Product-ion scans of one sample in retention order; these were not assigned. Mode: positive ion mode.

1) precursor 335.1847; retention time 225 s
# m/z	Abund %
335.185	100
333.268	19
333.242	19
333.198	11
333.167	19
333.119	19
323.207	14
317.217	18
313.054	24
291.122	14
277.212	12
277.183	13
275.076	13
267.022	6
265.012	13
259.949	16
244.155	12
240.101	19
202.114	17
198.065	17
195.080	14
191.130	19
181.119	16
181.047	17
145.087	24
143.967	18
139.075	20
130.078	15
109.064	17
107.044	17
99.045	15

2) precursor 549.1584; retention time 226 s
# m/z	Abund %
549.151	93
547.643	41
547.280	20
543.018	35
535.190	29
522.875	37
504.257	26
501.146	29
452.184	21
444.179	28
432.192	29
415.225	26
400.110	32
365.137	48
343.142	27
343.113	26
340.243	20
339.176	93
339.138	20
339.095	20
338.107	59
337.104	100
267.148	29
254.056	36
252.080	28
249.077	21
248.098	26
245.182	23
242.122	24
241.138	27
235.072	29
233.081	39
199.131	26
167.090	32
151.149	25
123.079	26

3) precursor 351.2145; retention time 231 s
# m/z	Abund %
351.213	100
349.264	7
349.192	21
349.154	12
345.902	7
335.221	7
333.207	14
333.180	7
317.167	7
305.215	13
304.229	7
293.309	9
293.146	8
293.078	11
277.119	11
273.144	11
269.192	10
263.801	13
263.065	8
260.135	7
257.152	10
252.997	9
242.292	8
240.125	10
219.094	7
205.178	14
204.190	13
195.099	7
185.083	7
179.028	9
177.076	10
149.140	10
140.990	11
135.079	8
109.065	9
108.064	10

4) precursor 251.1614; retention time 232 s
# m/z	Abund %
251.161	100
249.143	28
249.107	10
247.084	8
236.123	5
235.201	13
233.148	7
231.135	13
229.986	7
229.907	10
229.102	10
227.271	6
224.886	9
221.117	13
220.127	14
211.089	22
209.158	13
208.945	10
207.096	11
199.154	7
192.144	10
191.107	14
189.159	11
189.099	11
176.161	9
175.074	9
171.116	13
171.065	12
151.108	7
145.029	12
143.104	9
124.988	8
123.077	9
121.100	5
98.928	11
86.090	6

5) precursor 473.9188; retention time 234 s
# m/z	Abund %
473.915	100
472.262	33
472.227	46
471.898	31
471.354	26
467.283	39
466.952	28
466.918	31
456.121	32
455.293	30
439.523	43
418.133	39
407.891	38
407.205	26
393.189	31
383.061	27
349.134	31
321.113	35
317.138	33
315.065	30
308.175	27
305.125	28
301.060	28
273.072	35
265.141	51
254.088	38
235.100	25
215.118	32
209.045	26
206.123	26
205.769	28
179.001	26
159.106	26
139.113	30
137.096	28
110.863	30

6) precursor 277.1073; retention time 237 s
# m/z	Abund %
275.124	85
261.192	95
257.043	69
254.021	14
252.197	90
246.080	76
243.185	68
243.142	69
235.072	100
220.106	85
217.054	56
214.106	76
193.083	58
183.104	85
165.040	64
158.118	85
141.068	51

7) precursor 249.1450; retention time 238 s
# m/z	Abund %
249.143	100
247.128	29
245.017	26
229.090	22
223.104	24
220.800	14
185.043	19
176.076	15
145.062	14
140.039	12
138.058	21
135.058	14
112.962	18
89.114	20

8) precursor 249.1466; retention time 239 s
# m/z	Abund %
249.144	100
247.093	19
230.118	11
228.040	14
225.077	9
218.076	10
213.108	10
192.803	8
191.061	9
177.126	8
169.121	9
108.076	11

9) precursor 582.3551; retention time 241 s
# m/z	Abund %
582.364	100
582.347	64
580.188	36
580.106	44
579.857	41
579.362	47
565.224	36
560.316	41
556.586	47
555.132	39
548.208	34
519.265	34
461.250	40
453.185	38
407.056	38
353.245	36
349.194	42
340.138	37
332.106	49
331.182	34
313.897	49
311.184	39
293.078	42
284.158	41
265.139	35
253.210	42
251.149	34
207.065	41
182.096	36
177.116	47
171.107	35
127.072	40
127.036	53
125.094	34
120.079	46
120.055	36

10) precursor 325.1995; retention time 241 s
# m/z	Abund %
323.173	100
307.175	44
307.131	37
299.819	46
286.108	37
285.300	37
270.107	35
267.158	41
251.161	43
250.156	44
249.141	36
247.169	35
246.981	33
245.182	30
245.108	35
217.026	28
215.206	30
215.182	37
209.118	39
196.132	39
175.077	37
157.049	29
150.102	31
148.077	32
143.111	38
137.094	30
137.057	33
135.063	50
131.050	32
127.072	47
121.100	46
114.107	37
109.043	37
107.083	37
107.050	30
99.041	28

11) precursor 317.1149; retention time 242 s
# m/z	Abund %
317.116	100
315.161	9
299.192	9
299.134	19
298.170	11
298.067	16
297.676	14
297.164	9
291.027	12
285.210	8
284.978	6
282.199	8
273.112	8
261.100	13
251.099	13
238.070	10
238.048	11
231.113	9
225.197	8
207.142	11
193.870	5
190.127	13
182.994	10
177.132	11
176.026	14
172.090	14
171.013	11
158.994	10
149.061	11
119.084	11
108.052	12
107.053	15
105.034	11
97.029	12

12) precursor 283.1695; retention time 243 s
# m/z	Abund %
283.170	22
281.163	23
265.245	12
265.151	23
264.189	18
257.251	21
240.067	23
239.112	21
236.099	24
225.217	13
225.104	24
223.119	19
213.195	6
211.137	26
211.070	21
210.989	21
201.031	23
192.967	24
189.122	41
182.074	22
181.087	15
168.053	25
165.071	27
151.071	26
147.085	15
143.103	23
135.104	15
108.054	23
107.104	17
107.048	100
94.029	20
77.113	19
75.877	28
74.880	20

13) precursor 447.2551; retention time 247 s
# m/z	Abund %
445.258	54
445.212	63
445.170	56
444.186	59
433.270	60
431.239	53
428.183	66
427.224	61
426.142	60
415.259	90
415.186	63
385.209	56
338.190	60
309.853	77
265.161	100
255.106	59
243.143	56
242.946	94
235.050	70
233.153	70
232.130	64
232.097	56
221.128	77
205.147	64
199.116	80
193.057	60
157.059	63
136.038	63
111.038	57
102.064	70
92.884	93

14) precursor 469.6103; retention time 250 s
# m/z	Abund %
467.965	40
467.676	35
467.264	100
467.216	56
467.169	43
457.105	37
449.258	61
448.132	36
418.252	37
417.658	39
409.240	35
386.197	34
378.204	36
351.182	40
346.266	42
335.135	36
332.165	43
310.171	35
306.100	44
304.146	40
279.155	36
270.177	57
269.134	35
265.155	42
263.159	35
257.817	44
225.114	42
223.093	33
215.089	40
211.106	39
209.109	33
189.053	46
139.033	40
107.051	41

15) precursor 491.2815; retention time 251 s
# m/z	Abund %
489.273	39
489.248	46
489.169	32
484.963	34
483.960	50
477.236	31
471.284	33
469.273	36
440.153	37
404.185	40
390.982	36
366.120	31
332.211	31
309.196	45
295.027	40
287.172	34
283.099	31
281.103	36
279.820	97
254.141	35
249.144	31
243.149	30
232.133	69
227.157	31
223.152	33
221.140	69
204.108	40
199.126	100
188.108	41

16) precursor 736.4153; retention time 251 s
# m/z	Abund %
736.412	100
734.428	17
733.923	25
733.307	16
732.587	17
715.268	17
711.674	19
708.873	15
707.427	15
706.099	22
697.300	19
690.991	17
681.211	15
669.568	25
592.365	14
583.711	19
570.572	16
552.363	14
489.136	14
478.197	16
450.232	17
413.198	14
409.223	16
408.211	14
407.224	15
353.196	16
333.162	16
251.076	16
245.107	16
223.128	16
203.137	14
179.076	16
163.090	18
144.079	16
133.085	15
123.041	14

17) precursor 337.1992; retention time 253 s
# m/z	Abund %
337.202	100
335.238	53
335.183	31
319.240	30
319.215	46
319.187	27
318.178	37
312.171	39
304.305	32
290.989	40
284.111	54
283.169	26
279.141	48
270.169	44
265.141	44
265.093	49
261.186	32
258.162	33
257.082	33
256.071	42
255.133	25
252.096	27
237.137	39
237.115	32
221.076	33
219.145	23
208.094	31
200.862	34
183.101	36
179.076	33
174.090	29
128.073	41
115.057	33
95.088	41
93.068	42

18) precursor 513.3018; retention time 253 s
# m/z	Abund %
511.613	79
511.304	100
511.267	90
510.317	61
499.282	51
499.002	70
495.336	61
495.278	48
491.260	58
484.280	51
460.147	64
411.130	49
397.765	70
319.162	55
315.206	62
314.864	54
306.159	54
301.839	69
277.130	53
276.151	92
254.140	58
243.154	62
232.134	47
219.174	55
211.108	47
210.166	54
209.069	56
204.173	50
199.117	48
121.100	58
107.088	51

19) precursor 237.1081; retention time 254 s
# m/z	Abund %
237.110	100
235.256	28
235.133	28
220.136	28
213.111	22
199.100	52
195.101	28
194.160	28
123.946	46
119.080	30

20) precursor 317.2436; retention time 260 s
# m/z	Abund %
317.245	31
315.196	15
315.132	9
309.879	13
308.357	6
298.194	10
282.216	9
281.090	10
276.136	12
263.084	8
262.143	8
261.173	3
253.048	11
223.045	9
213.969	11
211.094	11
200.186	8
199.924	5
199.188	11
198.225	3
198.186	100
197.802	14
183.835	6
162.146	8
149.052	22
108.893	12
105.032	8
84.960	12

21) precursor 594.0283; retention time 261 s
# m/z	Abund %
594.031	47
591.389	41
591.300	62
587.338	47
579.308	38
565.813	38
535.347	35
520.086	40
471.246	41
455.153	36
450.283	41
426.177	35
389.142	41
380.211	38
367.119	40
365.233	35
365.140	100
356.210	47
353.224	34
352.127	35
351.183	40
339.191	37
337.095	35
331.189	33
319.102	35
309.189	38
284.108	41
282.052	44
275.059	42
265.168	36
259.068	37
225.107	33
151.076	38
126.060	34
109.122	33
102.067	47

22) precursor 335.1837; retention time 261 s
# m/z	Abund %
335.180	100
333.200	17
333.185	25
333.130	22
319.191	15
319.159	18
318.210	15
317.209	23
315.206	23
277.348	23
277.170	40
275.155	13
250.112	17
249.194	22
238.146	19
226.117	13
225.109	36
210.106	21
171.099	23
159.109	23
153.861	22
139.007	18
113.133	21
78.892	18

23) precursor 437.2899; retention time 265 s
# m/z	Abund %
437.286	100
435.317	8
435.248	35
434.798	12
434.263	8
434.218	8
421.268	9
420.255	8
419.272	19
419.223	8
418.169	7
416.136	12
399.222	8
393.125	9
383.278	7
367.209	7
359.108	12
349.941	11
324.034	10
255.177	9
255.154	8
225.068	9
217.139	9
209.128	12
204.167	9
195.246	9
186.016	9
183.104	8
179.081	13
178.227	8
171.119	8
169.051	12
139.075	10
138.065	9
137.101	9
133.064	9

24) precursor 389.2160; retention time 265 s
# m/z	Abund %
387.167	64
376.714	55
374.234	67
372.207	100
370.263	56
355.136	77
354.273	64
353.150	67
336.260	62
333.169	59
307.814	61
300.083	62
291.132	59
257.158	62
249.096	56
244.067	55
233.056	65
225.118	53
221.069	55
213.108	55
207.067	53
203.040	71
201.113	61
194.074	64
191.074	55
188.136	74
179.097	55
165.017	56
164.956	79
161.103	64
158.053	68
152.073	67
149.025	62
144.110	62
133.030	80
81.895	55

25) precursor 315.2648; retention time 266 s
# m/z	Abund %
313.154	85
313.026	14
301.351	15
298.197	21
281.170	11
277.186	18
269.891	19
257.194	16
249.103	15
232.100	22
227.073	22
214.202	17
213.200	22
213.178	21
212.232	25
212.199	100
206.183	18
194.135	32
189.080	27
183.978	20
158.144	22
138.904	14
129.052	32
125.096	20
105.034	22

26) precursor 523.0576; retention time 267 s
# m/z	Abund %
523.051	44
521.522	35
521.306	100
511.884	33
505.348	33
504.279	30
487.249	30
486.261	31
452.274	35
448.847	47
417.990	40
411.896	40
407.216	33
375.221	44
364.191	33
363.186	30
357.176	44
331.189	38
326.151	49
325.167	31
324.192	40
307.183	40
303.673	41
295.122	33
287.172	31
265.161	43
243.139	45
236.151	40
214.045	37
197.122	31
163.108	35
152.086	39

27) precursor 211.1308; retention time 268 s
# m/z	Abund %
211.127	100
209.117	7
209.073	8
201.121	11
200.107	7
195.133	6
193.155	7
193.115	10
193.088	6
190.093	7
189.085	7
185.980	7
177.091	5
176.158	5
175.145	5
171.140	8
168.069	6
157.012	6
155.080	5
154.127	6
153.133	5
153.096	6
150.057	5
149.850	6
149.093	7
149.059	8
138.892	7
137.038	6
135.113	5
133.103	6
130.044	7
125.988	6
124.123	5
122.924	5
109.109	7
105.070	8

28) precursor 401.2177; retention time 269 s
# m/z	Abund %
401.213	100
399.373	18
397.434	13
383.208	17
382.262	20
380.202	11
367.205	17
365.251	16
364.221	17
345.213	23
345.180	19
343.205	11
321.077	5
316.812	8
316.709	20
291.165	15
283.178	20
276.887	17
276.049	19
261.111	16
257.183	21
227.129	17
220.951	19
219.014	19
211.136	28
194.102	17
189.109	12
175.825	21
175.094	18
173.033	19
159.101	28
157.079	24
147.083	7
141.094	27
111.087	21
107.085	16

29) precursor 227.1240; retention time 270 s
# m/z	Abund %
227.124	100
208.154	9
207.141	19
201.147	7
201.076	18
191.138	25
191.077	21
185.088	16
166.115	5
159.963	21
130.997	17
125.092	16
123.079	16
109.071	15
107.087	15
77.982	18

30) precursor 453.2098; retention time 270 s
# m/z	Abund %
453.204	80
451.266	100
451.185	31
450.252	15
438.083	20
435.811	22
435.249	25
434.250	15
433.256	18
425.473	19
409.234	21
393.220	22
391.733	15
359.081	21
338.139	15
330.113	15
317.173	15
301.073	18
263.164	20
251.117	20
227.124	19
227.014	16
218.102	22
217.124	14
212.074	21
207.130	15
206.086	21
199.024	15
180.074	15
176.141	17
165.078	17
163.148	18
137.096	18
124.050	15
120.074	20
104.069	18

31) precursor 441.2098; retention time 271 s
# m/z	Abund %
441.206	100
439.228	6
438.275	7
437.958	6
433.168	8
426.262	7
425.239	6
425.210	6
423.165	5
422.224	5
408.151	8
404.196	8
401.192	8
398.299	6
393.077	7
380.182	5
361.279	8
359.371	7
354.101	7
348.223	6
345.154	8
323.220	9
322.080	9
321.890	5
316.932	7
293.073	7
281.884	9
261.107	7
258.071	6
233.068	6
230.157	5
199.116	8
143.105	6
127.110	9
123.048	9
95.049	7

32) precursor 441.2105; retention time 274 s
# m/z	Abund %
441.207	100
439.301	22
439.232	40
439.177	31
438.271	22
425.310	52
424.096	14
423.198	29
421.221	24
420.239	23
406.670	23
399.111	31
398.018	18
396.206	34
394.884	34
389.268	17
382.130	24
365.792	25
330.660	38
330.110	31
287.044	27
286.700	39
261.113	34
233.053	22
229.093	28
222.130	24
209.042	31
193.036	32
178.996	24
177.076	21
177.054	27
149.096	28
145.101	14
135.074	27
119.084	24
95.082	29

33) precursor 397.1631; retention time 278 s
# m/z	Abund %
397.167	100
395.262	28
395.237	76
395.196	23
395.151	36
393.347	23
381.127	36
375.089	32
372.139	42
365.176	31
359.224	33
356.713	34
351.209	27
349.201	34
345.207	26
343.209	31
339.040	40
328.074	26
323.232	37
319.162	31
316.837	47
314.133	43
313.981	44
305.114	20
283.199	25
263.168	43
262.078	18
261.119	28
246.121	37
217.052	36
195.104	30
178.060	35
176.039	18
175.034	29
149.096	44
123.041	23

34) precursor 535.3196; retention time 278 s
# m/z	Abund %
535.314	100
533.321	29
532.243	17
519.522	18
519.323	16
518.285	17
514.174	16
502.515	20
501.325	22
501.271	17
469.161	19
461.245	16
447.259	18
446.969	17
438.263	19
432.077	30
425.269	16
368.198	21
340.130	20
335.087	19
333.155	27
331.246	22
325.164	15
319.187	19
283.166	17
280.163	20
279.114	17
276.129	18
261.109	17
253.114	20
252.162	21
211.099	31
194.108	20
141.089	19
126.100	16
123.079	16

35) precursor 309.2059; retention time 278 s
# m/z	Abund %
309.203	100
307.193	42
307.145	32
307.096	45
293.215	39
293.175	18
292.204	32
291.195	26
291.162	26
290.887	26
289.172	31
276.206	29
275.198	19
266.950	34
261.186	33
253.907	26
249.153	32
241.085	27
238.122	26
227.157	30
223.938	24
217.160	19
216.237	18
191.099	32
188.008	29
181.081	28
168.901	25
161.134	22
161.098	37
141.084	27
125.094	23
117.066	36
91.056	43

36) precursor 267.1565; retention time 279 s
# m/z	Abund %
267.157	100
265.245	14
265.138	20
265.093	4
251.155	11
250.144	16
249.156	13
249.122	11
242.203	6
234.054	13
227.010	11
225.149	10
225.089	13
220.083	9
209.204	7
209.123	6
206.123	7
205.127	15
196.095	15
177.954	13
166.057	12
151.109	13
150.968	10
147.069	5
111.083	9
106.035	10
99.045	11
96.090	13

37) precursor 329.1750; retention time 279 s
# m/z	Abund %
329.172	100
327.144	23
326.303	23
315.125	34
314.267	38
311.345	20
311.226	45
310.215	23
309.102	23
306.340	37
295.218	9
293.900	17
293.217	29
291.195	31
277.212	34
273.181	28
268.076	39
267.194	31
267.161	28
267.139	28
261.103	22
258.155	43
257.191	31
249.250	25
247.143	27
235.018	27
234.082	30
233.108	19
227.052	20
218.029	28
212.211	30
187.016	21
175.069	23
171.094	22
139.103	35
121.104	32

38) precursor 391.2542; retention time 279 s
# m/z	Abund %
389.720	34
389.238	86
389.197	100
386.172	27
383.170	32
377.209	26
377.147	38
371.111	26
353.103	29
337.229	32
334.661	34
333.151	35
332.091	38
330.982	26
321.221	38
291.159	36
290.162	41
279.184	27
277.146	27
276.133	26
271.125	29
265.138	32
264.018	31
241.129	29
237.164	26
237.118	28
236.182	36
233.105	38
225.149	38
215.147	29
213.152	27
191.130	33
181.116	26
136.052	39
102.103	30
97.025	27

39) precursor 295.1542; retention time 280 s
# m/z	Abund %
293.218	64
293.183	100
293.139	48
284.232	74
281.093	56
279.168	34
277.166	50
276.206	77
257.717	30
257.238	54
239.081	50
238.134	58
236.185	77
223.051	74
220.133	50
218.173	46
211.053	39
209.074	60
184.075	49
183.074	39
143.085	52
123.037	45
116.993	39

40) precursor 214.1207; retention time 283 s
# m/z	Abund %
214.121	100
192.096	41
183.081	39
179.035	33
169.102	42
130.046	38
119.056	32

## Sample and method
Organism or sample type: Homo sapiens
Acquired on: maXis
Preparation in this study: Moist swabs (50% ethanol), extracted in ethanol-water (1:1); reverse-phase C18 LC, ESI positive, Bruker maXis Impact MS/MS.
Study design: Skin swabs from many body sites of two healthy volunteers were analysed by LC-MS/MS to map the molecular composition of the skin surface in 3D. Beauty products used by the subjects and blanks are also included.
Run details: material: skin swab; method: electrospray ionization (positive), C18 reverse phase, maXis Impact; extract: ethanol-water (1:1); clinical group: healthy
Study: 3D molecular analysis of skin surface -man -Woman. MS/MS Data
